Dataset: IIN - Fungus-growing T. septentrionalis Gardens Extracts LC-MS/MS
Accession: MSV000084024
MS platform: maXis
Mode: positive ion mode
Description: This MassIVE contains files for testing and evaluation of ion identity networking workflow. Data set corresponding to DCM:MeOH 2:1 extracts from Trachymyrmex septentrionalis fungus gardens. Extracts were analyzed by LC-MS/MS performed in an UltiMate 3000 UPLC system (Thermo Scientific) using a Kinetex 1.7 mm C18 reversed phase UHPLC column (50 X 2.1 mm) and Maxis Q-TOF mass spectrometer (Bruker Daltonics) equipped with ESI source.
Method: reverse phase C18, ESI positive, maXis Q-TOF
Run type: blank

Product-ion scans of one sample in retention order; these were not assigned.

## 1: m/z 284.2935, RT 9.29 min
{"ms2": [[284.293,100],[165.982,16],[241.111,15],[202.871,15],[192.872,15],[133.976,14],[208.875,14],[102.089,12],[215.885,11],[210.888,11]]}

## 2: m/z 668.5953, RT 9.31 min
{"ms2": [[364.357,100],[668.590,35],[365.365,17],[386.337,13],[189.149,8],[575.488,8],[95.082,7],[109.103,7],[246.193,6],[573.482,6]]}

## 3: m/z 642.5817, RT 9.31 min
{"ms2": [[364.357,100],[642.579,18],[386.332,11],[282.274,7],[610.444,5],[149.133,3]]}

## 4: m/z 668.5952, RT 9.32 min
{"ms2": [[364.356,100],[668.597,39],[365.361,29],[386.339,29],[300.060,12],[337.314,9],[132.103,8],[666.568,7],[170.160,7],[166.161,7]]}

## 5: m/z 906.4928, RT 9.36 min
{"ms2": [[305.983,100],[906.504,25],[306.981,11],[307.980,6],[303.993,5],[287.985,4],[697.529,4],[626.260,4],[189.136,4],[904.487,4]]}

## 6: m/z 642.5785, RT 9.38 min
{"ms2": [[364.356,100],[642.578,27],[386.343,13],[387.338,7]]}

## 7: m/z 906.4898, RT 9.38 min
{"ms2": [[305.981,100],[906.488,30],[306.983,10],[307.982,9],[104.103,5],[504.333,4],[175.093,4],[251.272,3],[237.130,3],[758.581,3]]}

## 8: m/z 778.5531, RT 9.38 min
{"ms2": [[719.511,100],[184.074,81],[720.518,37],[695.520,30],[775.626,25],[774.625,24],[593.375,21],[776.635,20],[721.479,13],[579.350,10]]}

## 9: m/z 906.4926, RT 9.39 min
{"ms2": [[305.981,100],[906.486,23],[306.984,12],[303.983,9],[287.998,7],[601.539,7],[307.993,5],[289.984,4],[902.645,4],[603.529,4]]}

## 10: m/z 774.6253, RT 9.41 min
{"ms2": [[774.624,100],[593.391,14],[719.513,14],[719.548,12],[184.078,10],[772.589,8],[720.528,5],[431.826,5],[197.062,5],[453.239,4]]}

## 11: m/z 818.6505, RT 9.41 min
{"ms2": [[818.638,100],[101.072,24],[706.543,21],[661.524,18],[707.531,18],[575.500,14],[662.545,14],[594.390,14],[184.071,14],[672.528,12]]}

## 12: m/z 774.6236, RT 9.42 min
{"ms2": [[774.626,100],[719.515,42],[593.382,17],[184.073,15],[453.216,13],[772.594,11],[706.633,8],[255.162,6],[719.572,6],[109.123,6]]}

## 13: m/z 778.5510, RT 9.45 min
{"ms2": [[719.513,100],[184.074,99],[720.510,64],[593.377,54],[579.362,25],[327.084,24],[775.623,24],[774.622,23],[453.225,20],[695.519,20]]}

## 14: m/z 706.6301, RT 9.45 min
{"ms2": [[579.369,100],[706.622,91],[453.222,68],[474.382,57],[472.365,40],[236.151,38],[470.357,35],[410.395,31],[364.355,29],[446.355,29]]}

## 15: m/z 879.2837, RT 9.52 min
{"ms2": [[305.982,100],[796.574,31],[750.505,26],[267.015,26],[707.624,25],[749.499,22],[504.354,22],[577.520,19],[863.465,19],[807.581,19]]}

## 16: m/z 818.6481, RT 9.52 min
{"ms2": [[818.652,100],[355.075,50],[239.093,45],[299.069,31],[439.290,22],[184.078,20],[401.995,20],[304.040,17],[299.012,17],[737.962,15]]}

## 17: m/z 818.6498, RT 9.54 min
{"ms2": [[818.653,100],[101.070,23],[167.055,21],[355.071,20],[706.518,20],[707.513,18],[482.272,17],[660.519,17],[577.511,16],[341.004,16]]}

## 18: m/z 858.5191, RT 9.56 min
{"ms2": [[283.021,100],[855.222,23],[856.212,15],[95.085,12],[317.227,10],[161.136,10],[575.505,9],[186.075,9],[578.546,8],[597.522,8]]}

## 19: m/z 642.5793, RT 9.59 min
{"ms2": [[364.358,100],[642.578,38],[386.338,24],[387.339,11],[137.132,3]]}

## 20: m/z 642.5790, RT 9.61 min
{"ms2": [[364.358,100],[642.583,36],[386.343,18],[387.341,4],[311.313,4],[365.366,3],[282.283,3],[177.160,3],[310.311,3]]}

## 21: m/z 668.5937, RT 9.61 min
{"ms2": [[364.356,100],[668.593,62],[365.356,32],[386.337,30],[387.338,13],[364.317,12],[336.325,7],[575.501,6],[305.249,6],[110.107,5]]}

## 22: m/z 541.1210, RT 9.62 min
{"ms2": [[541.119,100],[301.058,5],[302.055,4],[283.050,4],[299.063,4],[361.034,3],[147.070,2],[149.047,2],[167.051,2],[168.057,2]]}

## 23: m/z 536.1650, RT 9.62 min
{"ms2": [[299.062,100],[281.052,58],[300.061,33],[149.047,23],[415.033,21],[344.975,16],[167.057,16],[282.050,16],[239.096,12],[147.067,11]]}

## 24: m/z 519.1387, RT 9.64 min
{"ms2": [[299.064,100],[281.049,78],[344.973,26],[149.044,25],[282.050,24],[326.966,24],[167.055,23],[225.044,23],[300.065,18],[223.064,16]]}

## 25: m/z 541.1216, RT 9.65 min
{"ms2": [[541.120,100],[301.060,5],[147.066,5],[149.045,4],[299.060,4],[151.043,3],[167.054,3],[283.272,3],[282.058,3],[223.062,2]]}

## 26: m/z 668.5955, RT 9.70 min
{"ms2": [[364.357,100],[668.601,82],[386.341,72],[365.361,36],[265.268,12],[336.319,9],[97.093,9],[303.184,9],[257.256,7],[575.506,6]]}

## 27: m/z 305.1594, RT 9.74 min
{"ms2": [[305.159,100],[303.227,25],[98.960,14],[215.133,12],[203.143,11],[290.083,9],[236.916,7]]}

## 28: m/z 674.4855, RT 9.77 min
{"ms2": [[575.503,100],[576.500,59],[577.516,34],[263.241,31],[337.269,23],[239.240,19],[155.014,18],[313.275,18],[575.452,16],[175.139,13]]}

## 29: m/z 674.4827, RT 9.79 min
{"ms2": [[575.501,100],[313.275,42],[576.500,31],[670.600,16],[393.242,15],[239.237,15],[144.091,14],[245.223,14],[101.118,13],[114.094,13]]}

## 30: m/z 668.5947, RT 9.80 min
{"ms2": [[668.598,100],[386.345,47],[364.351,40],[387.340,21],[365.358,15],[622.024,8],[646.423,8],[575.489,7],[364.288,6],[123.072,6]]}

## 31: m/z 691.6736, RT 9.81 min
{"ms2": [[364.359,100],[365.363,41],[575.506,32],[597.492,29],[263.240,9],[689.499,8],[120.970,8],[105.075,8],[176.993,8],[201.120,8]]}

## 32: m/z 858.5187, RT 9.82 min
{"ms2": [[283.020,100],[802.525,26],[286.038,25],[573.422,23],[856.521,23],[284.017,23],[772.568,22],[641.922,20],[138.140,20],[300.055,20]]}

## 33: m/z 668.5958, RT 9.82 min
{"ms2": [[668.593,100],[386.342,57],[364.357,35],[365.365,21],[387.343,10],[385.337,7],[259.240,6],[189.165,6],[573.453,5],[178.125,5]]}

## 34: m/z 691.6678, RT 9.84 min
{"ms2": [[364.361,100],[365.359,26],[575.511,23],[597.479,18],[120.965,7],[364.277,7],[100.116,6],[576.503,5],[123.118,5],[397.385,5]]}

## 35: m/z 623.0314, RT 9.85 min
{"ms2": [[540.006,100],[623.030,97],[477.989,33],[558.019,28],[393.972,28],[364.354,25],[455.986,22],[475.990,16],[415.975,13],[541.007,12]]}

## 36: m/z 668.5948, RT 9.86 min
{"ms2": [[668.596,100],[386.341,41],[364.357,22],[387.341,10],[259.260,4],[573.477,4],[111.115,4],[122.073,4],[229.145,3],[265.161,3]]}

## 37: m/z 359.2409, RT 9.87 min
{"ms2": [[359.239,100],[119.948,18],[291.191,13],[281.100,10]]}

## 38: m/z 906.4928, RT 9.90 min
{"ms2": [[305.983,100],[760.477,14],[307.986,14],[286.059,13],[303.986,13],[177.168,13],[577.507,11],[260.048,10],[759.591,10],[903.656,10]]}

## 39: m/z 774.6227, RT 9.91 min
{"ms2": [[774.624,100],[184.071,12],[772.611,12],[739.432,12],[520.365,10],[733.522,10],[593.361,9],[195.001,9],[719.536,8],[144.106,7]]}

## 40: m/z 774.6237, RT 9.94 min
{"ms2": [[774.616,100],[184.073,19],[719.510,18],[772.605,13],[772.489,12],[185.079,10],[770.583,9],[195.004,9],[740.412,8],[362.357,8]]}

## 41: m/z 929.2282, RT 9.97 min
{"ms2": [[929.226,100],[355.070,37],[356.071,25],[371.103,15],[357.070,14],[223.063,10],[359.029,10],[341.017,10],[299.065,9],[285.010,9]]}

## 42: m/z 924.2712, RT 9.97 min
{"ms2": [[355.071,100],[356.073,44],[429.084,36],[371.101,31],[359.031,23],[299.065,22],[281.050,22],[341.021,21],[357.066,14],[372.099,12]]}

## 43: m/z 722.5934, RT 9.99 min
{"ms2": [[722.598,100],[460.358,52],[578.521,43],[719.454,33],[720.521,31],[498.384,27],[719.518,24],[236.151,24],[599.501,23],[236.124,22]]}

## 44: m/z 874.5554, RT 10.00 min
{"ms2": [[806.568,100],[747.504,49],[871.573,43],[146.981,32],[872.587,32],[807.568,23],[871.666,21],[504.346,20],[623.500,17],[749.502,17]]}

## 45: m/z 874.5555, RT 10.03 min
{"ms2": [[593.269,100],[747.491,79],[806.558,79],[872.581,73],[146.982,51],[871.566,48],[623.504,40],[594.271,40],[533.257,36],[804.537,33]]}

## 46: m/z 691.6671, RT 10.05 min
{"ms2": [[364.360,100],[365.364,35],[597.485,33],[575.508,28],[282.271,18],[95.085,13],[598.485,11],[434.316,11],[265.269,8],[293.101,8]]}

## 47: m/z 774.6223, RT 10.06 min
{"ms2": [[774.625,100],[184.074,9],[341.025,7],[719.540,7],[285.012,6],[525.312,6],[477.197,6],[226.037,6],[509.041,6],[301.224,6]]}

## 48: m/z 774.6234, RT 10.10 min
{"ms2": [[774.626,100],[772.612,17],[195.004,12],[437.212,7],[239.234,7],[163.151,7],[739.446,7],[772.680,6],[355.088,6],[253.056,6]]}

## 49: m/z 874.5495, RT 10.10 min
{"ms2": [[871.575,100],[593.272,97],[146.983,73],[623.493,66],[806.577,62],[747.483,50],[808.587,45],[872.577,44],[872.661,40],[871.659,32]]}

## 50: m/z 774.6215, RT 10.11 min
{"ms2": [[774.615,100],[195.001,16],[772.628,12],[184.074,9],[771.603,8],[117.091,8],[307.145,7],[576.516,7],[772.571,7],[471.371,7]]}

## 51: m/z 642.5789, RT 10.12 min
{"ms2": [[364.352,100],[642.583,58],[386.335,42],[387.344,30],[640.411,18],[386.374,16],[603.401,13],[640.481,13],[598.515,12],[240.943,12]]}

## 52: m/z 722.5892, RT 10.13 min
{"ms2": [[722.590,100],[460.357,72],[719.505,20],[578.535,20],[337.284,17],[237.152,17],[265.247,16],[480.369,14],[177.005,14],[236.148,14]]}

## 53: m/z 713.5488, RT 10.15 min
{"ms2": [[433.309,100],[713.542,49],[434.308,26],[474.380,16],[711.597,10],[461.218,9],[435.327,7],[124.937,6],[710.595,6],[200.134,4]]}

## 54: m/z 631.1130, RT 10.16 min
{"ms2": [[364.357,100],[631.121,32],[355.072,19],[563.380,19],[586.492,17],[378.372,17],[223.149,16],[156.995,15],[253.141,15],[277.159,14]]}

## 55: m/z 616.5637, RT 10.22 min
{"ms2": [[616.568,100],[332.293,87],[333.293,19],[391.989,5],[189.132,4],[509.472,4],[613.345,4],[232.202,4],[357.193,4],[361.332,4]]}

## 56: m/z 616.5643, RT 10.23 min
{"ms2": [[616.569,100],[332.294,78],[333.296,26],[302.068,7],[139.985,6],[250.254,5],[599.025,5],[364.991,4],[226.047,4],[385.312,4]]}

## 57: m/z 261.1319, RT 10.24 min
{"ms2": [[261.131,100],[126.969,11],[187.079,9],[230.877,8],[178.001,7]]}

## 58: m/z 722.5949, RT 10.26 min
{"ms2": [[722.587,100],[460.361,37],[474.374,37],[327.078,24],[719.454,20],[97.096,15],[720.459,15],[236.147,14],[406.353,14],[480.372,14]]}

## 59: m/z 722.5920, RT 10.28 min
{"ms2": [[722.591,100],[460.372,54],[236.144,30],[578.512,28],[461.362,27],[719.461,22],[474.394,21],[442.356,20],[474.356,18],[719.831,16]]}

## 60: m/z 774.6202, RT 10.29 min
{"ms2": [[774.629,100],[623.449,11],[772.619,9],[121.101,9],[207.101,8],[247.168,8],[772.502,8],[173.086,7],[737.740,7],[494.412,6]]}

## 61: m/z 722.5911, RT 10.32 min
{"ms2": [[685.434,100],[722.597,42],[460.357,38],[498.371,18],[236.150,16],[686.439,13],[499.384,12],[720.464,12],[601.522,11],[551.326,11]]}

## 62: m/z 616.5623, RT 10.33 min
{"ms2": [[332.293,100],[616.567,90],[333.295,14],[334.306,6]]}

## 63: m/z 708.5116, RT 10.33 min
{"ms2": [[551.327,100],[607.390,64],[495.262,61],[663.455,42],[608.399,29],[552.325,20],[496.267,19],[474.376,17],[664.449,16],[236.149,10]]}

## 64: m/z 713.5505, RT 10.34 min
{"ms2": [[711.604,100],[713.540,64],[474.374,62],[710.588,51],[433.303,50],[236.146,28],[472.358,25],[473.359,25],[553.338,23],[475.378,22]]}

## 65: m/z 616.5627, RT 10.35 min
{"ms2": [[616.565,100],[332.290,97],[333.296,21],[191.116,4],[200.923,3]]}

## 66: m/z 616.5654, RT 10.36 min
{"ms2": [[616.570,100],[332.293,89],[333.303,17],[614.575,4],[137.926,4],[167.992,3]]}

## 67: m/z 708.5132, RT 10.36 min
{"ms2": [[551.331,100],[495.259,83],[607.390,69],[474.377,41],[608.406,34],[552.337,26],[663.460,23],[446.352,22],[496.270,20],[664.462,14]]}

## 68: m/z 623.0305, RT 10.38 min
{"ms2": [[623.034,100],[540.007,60],[477.999,21],[558.009,20],[475.987,17],[413.974,14],[331.974,12],[415.974,11],[248.921,11],[396.971,10]]}

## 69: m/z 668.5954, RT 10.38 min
{"ms2": [[668.595,100],[386.339,96],[387.334,39],[384.322,33],[175.134,27],[159.115,25],[408.933,23],[304.172,21],[640.437,19],[175.114,17]]}

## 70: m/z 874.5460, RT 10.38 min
{"ms2": [[806.555,100],[623.504,63],[747.497,56],[807.573,50],[146.983,43],[808.580,41],[806.605,34],[625.517,26],[624.505,23],[872.585,21]]}

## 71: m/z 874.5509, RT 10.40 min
{"ms2": [[806.557,100],[807.568,63],[747.485,51],[146.982,36],[623.500,29],[624.500,27],[748.484,26],[808.571,21],[168.003,16],[351.218,12]]}

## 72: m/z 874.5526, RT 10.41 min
{"ms2": [[806.567,100],[146.980,71],[807.570,59],[623.498,32],[806.313,31],[533.260,31],[624.515,30],[747.487,25],[808.582,23],[748.499,23]]}

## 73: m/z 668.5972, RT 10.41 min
{"ms2": [[668.596,100],[384.323,56],[387.346,20],[385.326,18],[584.976,15],[213.040,15],[611.362,15],[485.366,14],[573.480,14],[585.970,13]]}

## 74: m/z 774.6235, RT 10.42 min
{"ms2": [[772.616,100],[355.096,69],[595.460,55],[687.500,44],[772.005,43],[505.008,42],[147.120,40],[161.094,37],[359.064,37],[195.008,35]]}

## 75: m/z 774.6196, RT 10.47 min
{"ms2": [[774.623,100],[177.089,10],[271.965,10],[296.119,9],[771.434,9],[740.427,8],[105.073,8],[772.602,8],[115.845,7],[733.531,7]]}

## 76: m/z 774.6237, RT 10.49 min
{"ms2": [[774.625,100],[123.119,9],[119.074,8],[361.377,7],[225.047,7],[149.043,6],[310.240,6],[218.927,6],[492.229,6],[772.617,6]]}

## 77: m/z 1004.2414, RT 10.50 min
{"ms2": [[1004.243,100],[355.072,44],[299.064,27],[429.084,25],[285.013,24],[356.074,19],[357.063,16],[371.103,15],[224.063,15],[300.065,13]]}

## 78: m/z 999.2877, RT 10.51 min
{"ms2": [[355.072,100],[371.103,40],[299.065,39],[430.089,28],[356.070,26],[445.118,24],[429.094,23],[359.030,23],[281.050,20],[357.067,20]]}

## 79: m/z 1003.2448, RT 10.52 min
{"ms2": [[1003.238,100],[355.066,69],[357.067,31],[430.085,31],[299.060,27],[372.110,27],[373.099,25],[356.067,24],[240.085,24],[359.030,23]]}

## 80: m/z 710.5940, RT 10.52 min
{"ms2": [[710.586,100],[474.371,36],[472.352,19],[303.168,17],[116.074,15],[667.575,15],[311.314,15],[454.346,14],[162.109,14],[354.319,13]]}

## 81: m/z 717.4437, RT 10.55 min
{"ms2": [[717.443,100],[437.206,53],[461.210,40],[123.050,19],[145.110,17],[577.511,16],[111.120,16],[578.513,15],[715.611,15],[515.969,15]]}

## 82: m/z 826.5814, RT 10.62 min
{"ms2": [[758.603,100],[671.531,99],[759.597,42],[597.478,40],[672.522,33],[765.502,23],[762.522,22],[427.080,21],[118.084,20],[822.209,20]]}

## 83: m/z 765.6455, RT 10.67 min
{"ms2": [[762.616,100],[763.624,34],[500.394,34],[499.383,33],[498.374,30],[761.604,27],[236.148,24],[603.533,8],[625.522,7],[762.510,7]]}

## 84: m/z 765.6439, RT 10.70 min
{"ms2": [[762.621,100],[763.619,63],[500.391,55],[761.612,53],[498.380,47],[499.383,36],[236.151,18],[502.401,15],[481.376,12],[164.010,12]]}

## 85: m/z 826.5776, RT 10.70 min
{"ms2": [[758.588,100],[671.518,23],[672.538,19],[117.961,18],[300.062,17],[250.008,16],[741.465,15],[703.247,15],[668.401,14],[674.670,14]]}

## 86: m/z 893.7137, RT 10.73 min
{"ms2": [[893.726,100],[147.123,18],[671.555,15],[784.926,15],[758.569,14],[575.459,13],[760.511,13],[601.511,11],[874.572,10],[243.211,9]]}

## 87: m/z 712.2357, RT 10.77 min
{"ms2": [[710.594,100],[474.377,71],[236.148,28],[456.376,27],[475.379,23],[668.591,20],[291.088,17],[647.563,16],[472.411,16],[328.316,15]]}

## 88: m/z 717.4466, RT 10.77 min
{"ms2": [[717.443,100],[461.204,47],[577.513,15],[648.552,15],[621.498,13],[124.940,12],[309.373,10],[463.220,9],[438.204,9],[142.948,8]]}

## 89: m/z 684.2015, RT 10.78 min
{"ms2": [[239.096,100],[359.027,93],[341.021,68],[285.007,63],[355.073,62],[221.089,58],[225.044,43],[281.055,36],[226.043,32],[342.018,29]]}

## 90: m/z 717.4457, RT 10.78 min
{"ms2": [[717.440,100],[461.211,28],[437.199,25],[577.523,25],[648.562,18],[647.541,17],[239.244,13],[107.090,11],[319.234,11],[715.543,9]]}

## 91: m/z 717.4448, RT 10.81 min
{"ms2": [[717.440,100],[461.217,29],[461.194,26],[577.514,25],[647.540,22],[437.199,22],[578.517,21],[648.555,17],[193.035,15],[580.277,14]]}

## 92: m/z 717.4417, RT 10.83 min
{"ms2": [[717.441,100],[461.214,54],[437.201,28],[142.947,22],[124.935,21],[647.554,19],[577.512,18],[575.518,14],[438.207,13],[648.537,12]]}

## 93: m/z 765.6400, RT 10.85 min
{"ms2": [[762.626,100],[763.623,90],[498.380,81],[500.393,77],[761.603,57],[499.383,47],[236.155,30],[502.404,29],[765.636,20],[482.375,19]]}

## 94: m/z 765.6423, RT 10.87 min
{"ms2": [[763.628,100],[762.618,95],[498.375,64],[500.393,63],[761.615,45],[499.383,41],[501.401,36],[236.152,35],[483.390,25],[765.631,25]]}

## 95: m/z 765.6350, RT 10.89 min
{"ms2": [[762.624,100],[763.624,61],[498.379,55],[500.399,51],[499.390,36],[761.614,35],[236.159,21],[237.155,15],[501.400,14],[762.498,12]]}

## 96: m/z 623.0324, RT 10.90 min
{"ms2": [[540.005,100],[623.031,46],[393.965,32],[477.982,24],[475.987,21],[415.978,17],[558.025,17],[541.012,16],[455.984,13],[457.976,12]]}

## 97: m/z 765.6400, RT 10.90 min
{"ms2": [[762.619,100],[500.398,86],[763.632,62],[761.611,59],[236.149,47],[499.385,45],[498.380,42],[765.640,22],[763.864,20],[502.411,18]]}

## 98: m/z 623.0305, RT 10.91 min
{"ms2": [[540.007,100],[623.028,66],[558.007,36],[393.968,18],[477.987,16],[206.970,12],[415.985,12],[476.009,12],[457.983,11],[353.955,10]]}

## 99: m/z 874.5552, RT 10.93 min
{"ms2": [[806.556,100],[146.983,76],[807.563,54],[747.489,51],[623.503,26],[624.499,24],[808.620,17],[749.497,15],[872.643,13],[115.970,12]]}

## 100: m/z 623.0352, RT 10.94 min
{"ms2": [[623.036,100],[540.005,69],[477.988,29],[541.012,14],[395.968,13],[415.970,13],[427.209,11],[457.982,10],[455.986,10],[558.024,10]]}
